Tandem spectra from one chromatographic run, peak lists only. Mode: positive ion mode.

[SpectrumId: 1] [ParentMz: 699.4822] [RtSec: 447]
(105.0425, 2)  (162.0704, 1)  (307.2547, 1)  (311.2842, 15)  (312.2871, 5)  (317.2361, 1)
(362.3347, 2)  (380.3849, 1)  (414.3295, 1)  (414.3714, 1)  (416.3578, 1)  (527.4047, 4)
(528.4071, 2)  (613.4451, 27)  (614.4460, 14)  (615.4539, 3)  (615.5202, 1)  (660.4929, 1)
(661.4965, 1)  (696.5337, 2)  (696.6510, 4)  (696.7416, 1)  (697.4841, 1)  (697.5302, 2)
(697.5648, 2)  (697.6498, 3)  (697.7428, 2)  (699.4823, 100)
$$$$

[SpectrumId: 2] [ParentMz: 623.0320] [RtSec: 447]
(289.9312, 5)  (291.9268, 4)  (331.9445, 6)  (333.9398, 3)  (351.9522, 5)  (393.9644, 17)
(413.9725, 11)  (415.9666, 9)  (455.9834, 12)  (457.9794, 4)  (475.9906, 17)  (477.9861, 30)
(540.0041, 83)  (541.0043, 9)  (558.0160, 24)  (620.4636, 4)  (620.5240, 4)  (620.5845, 7)
(621.4619, 7)  (623.0326, 100)
$$$$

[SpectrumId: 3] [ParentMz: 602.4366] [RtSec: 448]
(90.0611, 100)  (91.0240, 32)  (95.0570, 11)  (97.0723, 15)  (100.0837, 9)  (105.0417, 23)
(109.0737, 14)  (117.0433, 38)  (118.0452, 10)  (131.0602, 27)  (149.1104, 13)  (161.0755, 9)
(161.1108, 9)  (167.0615, 9)  (173.1111, 10)  (181.0805, 18)  (201.1459, 21)  (205.1763, 9)
(319.2111, 10)  (322.2998, 29)  (359.2120, 26)  (380.3792, 13)  (515.5123, 20)  (558.3987, 11)
(599.4681, 65)  (599.5917, 47)  (600.4868, 42)  (600.5554, 53)
$$$$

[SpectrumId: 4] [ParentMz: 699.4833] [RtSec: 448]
(105.0410, 1)  (117.0437, 1)  (162.0691, 1)  (163.0544, 1)  (195.0439, 1)  (237.0636, 1)
(311.2838, 14)  (312.2870, 4)  (313.2913, 1)  (317.2342, 1)  (362.3352, 4)  (363.3363, 1)
(527.4084, 4)  (528.4134, 1)  (529.3258, 1)  (613.4440, 29)  (614.4479, 12)  (615.4482, 3)
(660.4941, 1)  (661.5079, 1)  (696.5320, 1)  (696.5785, 1)  (696.6539, 3)  (696.7340, 2)
(697.5681, 2)  (697.6539, 3)  (697.7483, 1)  (699.4828, 100)
$$$$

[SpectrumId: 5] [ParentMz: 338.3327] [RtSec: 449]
(81.0361, 5)  (83.0578, 4)  (88.0451, 7)  (95.0564, 8)  (102.0627, 6)  (107.0575, 6)
(111.0532, 4)  (123.0915, 5)  (226.1984, 5)  (256.2504, 100)  (257.2509, 14)  (280.2533, 5)
(296.3174, 7)  (338.3332, 26)
$$$$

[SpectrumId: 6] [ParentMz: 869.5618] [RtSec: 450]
(531.2363, 1)  (533.2529, 7)  (534.2596, 3)  (559.2334, 1)  (591.2612, 56)  (592.2659, 30)
(593.2740, 38)  (594.2783, 14)  (595.2794, 2)  (866.5969, 1)  (867.5463, 1)  (867.5818, 1)
(869.5614, 100)
$$$$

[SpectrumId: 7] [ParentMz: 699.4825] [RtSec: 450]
(105.0404, 4)  (162.0708, 4)  (163.0522, 3)  (184.1130, 3)  (306.0970, 3)  (311.2837, 88)
(312.2879, 24)  (313.2907, 3)  (362.3323, 40)  (363.3369, 15)  (414.3290, 5)  (414.3715, 5)
(429.3660, 4)  (527.3974, 4)  (529.3258, 8)  (530.3299, 3)  (613.4430, 27)  (614.4538, 10)
(615.5355, 3)  (696.4962, 4)  (696.5490, 8)  (696.6496, 29)  (696.7419, 9)  (697.4677, 5)
(697.5785, 16)  (697.6524, 21)  (697.7372, 4)  (699.4837, 100)
$$$$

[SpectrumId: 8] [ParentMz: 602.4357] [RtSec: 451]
(90.0607, 100)  (91.0246, 17)  (91.0645, 6)  (97.0733, 9)  (105.0414, 34)  (109.0727, 10)
(111.0892, 6)  (117.0428, 47)  (118.0463, 8)  (119.0587, 16)  (121.0748, 13)  (131.0600, 25)
(133.0792, 11)  (137.1096, 8)  (147.0958, 6)  (162.0688, 8)  (167.0649, 7)  (173.1134, 13)
(201.1455, 17)  (317.3101, 18)  (322.3032, 16)  (515.5156, 11)  (599.4653, 45)  (599.5967, 55)
(600.4772, 26)  (600.5496, 36)  (600.6026, 46)  (602.4349, 29)
$$$$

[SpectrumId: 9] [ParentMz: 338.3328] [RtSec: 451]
(83.0544, 6)  (88.0456, 6)  (97.0731, 5)  (121.0773, 8)  (134.0714, 5)  (135.0914, 11)
(256.2504, 100)  (257.2549, 16)  (296.3206, 7)  (321.3070, 5)  (338.3334, 13)
$$$$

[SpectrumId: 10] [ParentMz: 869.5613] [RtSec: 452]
(531.2357, 2)  (532.2421, 1)  (533.2533, 6)  (534.2542, 2)  (591.2600, 55)  (592.2650, 31)
(593.1997, 1)  (593.2734, 38)  (594.2776, 12)  (595.2826, 2)  (866.6013, 1)  (867.5870, 1)
(867.6727, 1)  (869.5602, 100)
$$$$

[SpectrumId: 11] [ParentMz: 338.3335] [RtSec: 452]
(83.0534, 9)  (93.0382, 7)  (109.0739, 10)  (128.0811, 6)  (167.9728, 9)  (193.0667, 6)
(256.2492, 100)  (257.2539, 13)  (296.3175, 14)  (338.3319, 40)
$$$$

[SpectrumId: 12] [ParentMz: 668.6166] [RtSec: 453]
(105.0423, 9)  (109.0754, 4)  (173.0372, 5)  (191.0516, 5)  (240.1194, 4)  (283.2519, 100)
(284.2538, 20)  (311.2844, 88)  (312.2892, 18)  (341.2012, 4)  (373.2323, 7)  (380.2522, 4)
(384.3220, 4)  (398.2609, 4)  (414.3657, 5)  (430.3115, 7)  (443.3454, 4)  (503.4414, 4)
(517.4951, 4)  (650.5513, 28)  (651.5593, 6)  (665.4847, 9)  (665.5256, 10)  (665.5907, 9)
(666.5332, 19)  (666.5738, 18)  (666.6549, 32)  (668.6236, 58)
$$$$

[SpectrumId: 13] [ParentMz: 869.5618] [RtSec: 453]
(531.2428, 1)  (532.2432, 1)  (533.2526, 6)  (534.2554, 2)  (591.2597, 62)  (592.2648, 31)
(593.2744, 36)  (594.2784, 13)  (595.2867, 2)  (866.5867, 1)  (869.5615, 100)
$$$$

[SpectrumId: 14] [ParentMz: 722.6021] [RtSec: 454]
(95.0559, 1)  (100.0827, 1)  (104.0336, 5)  (105.0413, 11)  (106.0441, 1)  (109.0723, 1)
(162.0719, 1)  (163.0530, 1)  (173.1117, 1)  (259.1010, 2)  (261.0938, 1)  (350.3699, 1)
(455.3221, 1)  (456.3394, 1)  (600.5264, 6)  (601.5298, 3)  (602.5303, 2)  (603.5268, 1)
(618.5311, 1)  (719.5317, 3)  (719.5842, 4)  (719.6581, 3)  (719.7310, 1)  (720.4730, 1)
(720.5883, 4)  (720.6546, 4)  (720.7398, 1)  (722.6018, 100)
$$$$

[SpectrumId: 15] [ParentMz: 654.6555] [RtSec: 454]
(105.0424, 5)  (121.0392, 2)  (121.0657, 2)  (134.0712, 4)  (164.0870, 3)  (173.1142, 3)
(190.1384, 3)  (269.2336, 2)  (283.2499, 7)  (284.2561, 2)  (285.2634, 2)  (311.2832, 10)
(312.2881, 4)  (338.3322, 3)  (341.1991, 2)  (344.3193, 2)  (443.3484, 2)  (574.2919, 2)
(636.5781, 2)  (638.6016, 4)  (639.6077, 3)  (651.3156, 2)  (651.5067, 10)  (651.6019, 10)
(652.4465, 3)  (652.5621, 18)  (652.6194, 12)  (654.6540, 100)
$$$$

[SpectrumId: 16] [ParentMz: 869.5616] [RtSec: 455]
(531.2363, 2)  (532.2403, 1)  (533.2509, 6)  (534.2581, 2)  (591.2599, 59)  (592.2653, 29)
(593.2734, 34)  (594.2788, 11)  (595.2780, 2)  (867.6345, 1)  (869.5602, 100)
$$$$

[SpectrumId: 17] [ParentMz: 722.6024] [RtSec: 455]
(104.0339, 6)  (105.0415, 10)  (106.0442, 1)  (162.0694, 1)  (163.0565, 1)  (173.1119, 1)
(245.0855, 1)  (258.0866, 1)  (259.0995, 2)  (350.3680, 1)  (380.3776, 1)  (416.3545, 1)
(456.3389, 1)  (598.4902, 1)  (599.5111, 1)  (600.5274, 6)  (601.5300, 2)  (602.5235, 3)
(603.5287, 1)  (719.4187, 1)  (719.5387, 3)  (719.5852, 3)  (719.6654, 4)  (719.7213, 2)
(720.4811, 1)  (720.5922, 6)  (720.6534, 4)  (722.6026, 100)
$$$$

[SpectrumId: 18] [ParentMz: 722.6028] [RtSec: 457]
(88.0833, 1)  (104.0335, 6)  (105.0414, 11)  (106.0446, 2)  (163.0568, 1)  (171.0652, 1)
(258.0921, 1)  (259.0984, 2)  (311.2816, 1)  (350.3667, 1)  (440.3511, 1)  (456.3277, 1)
(467.3964, 1)  (599.5709, 1)  (600.5286, 7)  (601.5305, 3)  (602.5266, 2)  (603.5172, 1)
(688.5303, 1)  (719.4492, 1)  (719.5219, 2)  (719.5922, 2)  (719.6591, 4)  (720.4318, 1)
(720.4772, 1)  (720.5861, 5)  (720.6565, 4)  (722.6016, 100)
$$$$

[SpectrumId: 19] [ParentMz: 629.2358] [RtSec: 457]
(100.0830, 3)  (163.0546, 3)  (167.9722, 71)  (168.9728, 6)  (169.9684, 5)  (173.1118, 2)
(174.0722, 3)  (176.0853, 4)  (283.2501, 9)  (330.2644, 10)  (332.9534, 3)  (349.1956, 2)
(355.0627, 2)  (380.3805, 7)  (381.3833, 2)  (430.2224, 2)  (462.2458, 100)  (463.2509, 40)
(464.2445, 14)  (472.3771, 4)  (532.4305, 4)  (567.4755, 2)  (625.4728, 3)  (626.4852, 9)
(626.5807, 8)  (626.6163, 9)  (627.4953, 33)  (627.6277, 8)
$$$$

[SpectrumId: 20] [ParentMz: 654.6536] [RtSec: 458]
(105.0410, 4)  (121.0622, 4)  (134.0734, 3)  (163.0566, 3)  (173.1135, 3)  (190.1416, 3)
(269.2368, 3)  (283.2531, 11)  (284.2562, 2)  (297.2667, 4)  (311.2820, 9)  (312.2877, 4)
(338.3306, 2)  (344.3265, 3)  (372.3562, 3)  (398.3503, 3)  (443.3463, 3)  (571.5411, 2)
(636.5617, 3)  (638.6127, 4)  (639.6066, 2)  (640.5988, 2)  (651.5137, 8)  (651.5972, 8)
(652.5085, 10)  (652.5682, 18)  (652.6293, 12)  (654.6534, 100)
$$$$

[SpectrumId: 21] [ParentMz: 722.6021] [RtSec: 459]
(104.0336, 7)  (105.0417, 14)  (106.0424, 1)  (121.0743, 1)  (173.1099, 1)  (207.0859, 1)
(235.1139, 1)  (259.1003, 1)  (300.1391, 1)  (380.3805, 1)  (470.3193, 1)  (598.5009, 1)
(599.5750, 1)  (600.5263, 5)  (601.5311, 3)  (602.5274, 2)  (660.5264, 1)  (718.6463, 1)
(719.5284, 2)  (719.6541, 4)  (719.7119, 2)  (720.5898, 4)  (720.6643, 3)  (722.6024, 100)
$$$$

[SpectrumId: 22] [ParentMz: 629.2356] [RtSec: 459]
(81.0374, 2)  (105.0417, 6)  (121.0759, 3)  (167.9728, 84)  (168.9754, 6)  (169.9692, 6)
(174.0724, 3)  (176.0867, 4)  (190.0680, 3)  (263.2275, 3)  (283.2519, 5)  (330.2650, 5)
(355.0581, 3)  (363.3630, 3)  (380.3803, 9)  (462.2460, 100)  (463.2472, 30)  (464.2447, 14)
(465.2374, 5)  (472.3720, 6)  (532.4356, 4)  (567.4869, 4)  (610.5711, 3)  (626.4974, 8)
(626.5795, 9)  (626.6174, 10)  (627.5023, 33)  (627.6232, 7)
$$$$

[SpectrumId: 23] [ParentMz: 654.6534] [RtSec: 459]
(105.0418, 6)  (134.0726, 2)  (135.0758, 1)  (162.0710, 2)  (269.2329, 2)  (283.2529, 8)
(297.2685, 2)  (311.2828, 5)  (364.3815, 1)  (369.3460, 2)  (372.3521, 3)  (380.3863, 2)
(398.3522, 3)  (400.3138, 2)  (443.3445, 3)  (566.5659, 2)  (571.5424, 2)  (584.5767, 2)
(636.5765, 3)  (637.5771, 2)  (638.5997, 5)  (639.6031, 2)  (651.3055, 1)  (651.5101, 6)
(651.5985, 7)  (652.5737, 13)  (652.6321, 11)  (654.6547, 100)
$$$$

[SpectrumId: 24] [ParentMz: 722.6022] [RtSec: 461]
(100.0836, 1)  (104.0337, 7)  (105.0414, 11)  (106.0445, 1)  (155.0254, 1)  (173.1116, 1)
(207.0818, 1)  (259.0987, 2)  (261.0957, 1)  (350.3674, 1)  (380.3804, 1)  (440.3423, 1)
(442.3672, 1)  (454.3160, 1)  (456.3324, 1)  (600.5254, 4)  (601.5339, 3)  (602.5275, 2)
(603.5409, 1)  (618.5352, 1)  (619.5439, 1)  (719.4486, 1)  (719.5400, 3)  (719.6512, 3)
(720.4199, 1)  (720.5933, 4)  (720.6602, 4)  (722.6016, 100)
$$$$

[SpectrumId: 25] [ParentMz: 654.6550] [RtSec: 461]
(105.0415, 7)  (111.0891, 2)  (121.0734, 2)  (123.0155, 2)  (134.0742, 2)  (135.0792, 2)
(269.2279, 2)  (283.2520, 9)  (284.2556, 2)  (297.2701, 2)  (311.2860, 10)  (331.3343, 2)
(338.3331, 3)  (370.3235, 3)  (372.3589, 4)  (380.3799, 2)  (398.3559, 3)  (602.6152, 2)
(603.6256, 2)  (636.5829, 4)  (638.5938, 4)  (639.6022, 3)  (651.5120, 6)  (651.6050, 7)
(652.4830, 5)  (652.5576, 13)  (652.6364, 10)  (654.6558, 100)
$$$$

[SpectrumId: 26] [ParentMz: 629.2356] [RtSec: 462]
(149.1111, 4)  (167.9729, 73)  (168.9764, 8)  (169.9718, 5)  (176.0853, 3)  (283.2522, 11)
(284.2538, 3)  (288.1803, 6)  (310.2991, 4)  (311.1957, 3)  (311.2852, 4)  (332.9596, 4)
(350.3321, 6)  (370.3248, 7)  (380.3808, 10)  (430.2150, 7)  (462.2445, 100)  (463.2481, 29)
(464.2471, 8)  (472.3712, 7)  (503.4426, 5)  (532.4301, 6)  (567.4997, 4)  (610.5655, 5)
(626.4796, 18)  (626.6133, 21)  (627.4972, 51)  (627.5771, 18)
$$$$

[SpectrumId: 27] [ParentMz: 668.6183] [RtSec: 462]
(105.0409, 6)  (123.0900, 5)  (163.0538, 4)  (173.0417, 6)  (283.2518, 100)  (284.2541, 23)
(285.2553, 4)  (311.2831, 90)  (312.2865, 20)  (373.2206, 5)  (380.2497, 4)  (380.3782, 7)
(386.3340, 5)  (398.3665, 4)  (430.3123, 7)  (503.4440, 4)  (585.5480, 4)  (609.2625, 4)
(650.5551, 8)  (651.5571, 6)  (665.4787, 6)  (665.5319, 12)  (665.5989, 9)  (666.5325, 17)
(666.5602, 19)  (666.6120, 20)  (666.6509, 26)  (668.6224, 56)
$$$$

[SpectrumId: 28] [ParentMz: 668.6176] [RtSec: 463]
(101.0428, 3)  (105.0419, 6)  (116.0263, 3)  (119.0610, 4)  (148.0891, 4)  (161.1095, 5)
(283.2517, 91)  (284.2542, 20)  (311.2841, 100)  (312.2870, 20)  (373.2300, 5)  (380.3771, 5)
(381.3788, 4)  (384.3212, 5)  (414.3662, 5)  (517.4932, 4)  (533.2623, 4)  (650.5560, 9)
(651.5560, 5)  (652.6096, 4)  (665.4749, 6)  (665.5226, 10)  (665.5552, 10)  (665.6124, 11)
(666.4844, 10)  (666.5313, 13)  (666.6513, 24)  (668.6200, 69)
$$$$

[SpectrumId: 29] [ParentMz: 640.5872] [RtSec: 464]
(85.0697, 4)  (105.0418, 7)  (121.0765, 4)  (133.0771, 5)  (255.2186, 33)  (283.2522, 100)
(284.2525, 12)  (310.3341, 4)  (311.2847, 28)  (312.2867, 5)  (324.3140, 5)  (355.2974, 4)
(364.3804, 4)  (400.3271, 4)  (475.4140, 5)  (517.4581, 8)  (537.3871, 4)  (588.6092, 3)
(622.5823, 4)  (624.5842, 17)  (625.5878, 6)  (626.5814, 5)  (637.4590, 5)  (637.5078, 10)
(637.6078, 30)  (638.4775, 10)  (638.5461, 32)  (640.5944, 33)
$$$$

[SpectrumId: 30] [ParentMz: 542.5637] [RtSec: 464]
(81.0362, 2)  (105.0405, 2)  (149.1092, 3)  (152.1229, 1)  (246.1332, 2)  (251.1086, 2)
(256.2480, 1)  (502.4662, 3)  (539.4423, 2)  (539.4940, 2)  (540.4606, 4)  (540.5428, 5)
(542.5644, 100)
$$$$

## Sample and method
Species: Moorena bouillonii
MS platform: impact HD
Study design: Crude extracts of field-collected -cultured Moorena bouillonii and related Lyngbya cyanobacteria from many tropical sites were profiled by LC-MS/MS for molecular networking. Samples include QC and analysis blanks; sites include shrimp-associated and non-associated collections.
Sample: extract: dichloromethane-methanol (2:1); setting: Guam; material: cyanobacterial biomass; shrimp association: nonshrimp; latitude and longitude as deposited: 13.44 N, 144.64 E
Study: Moorena bouillonii extracts
Accession: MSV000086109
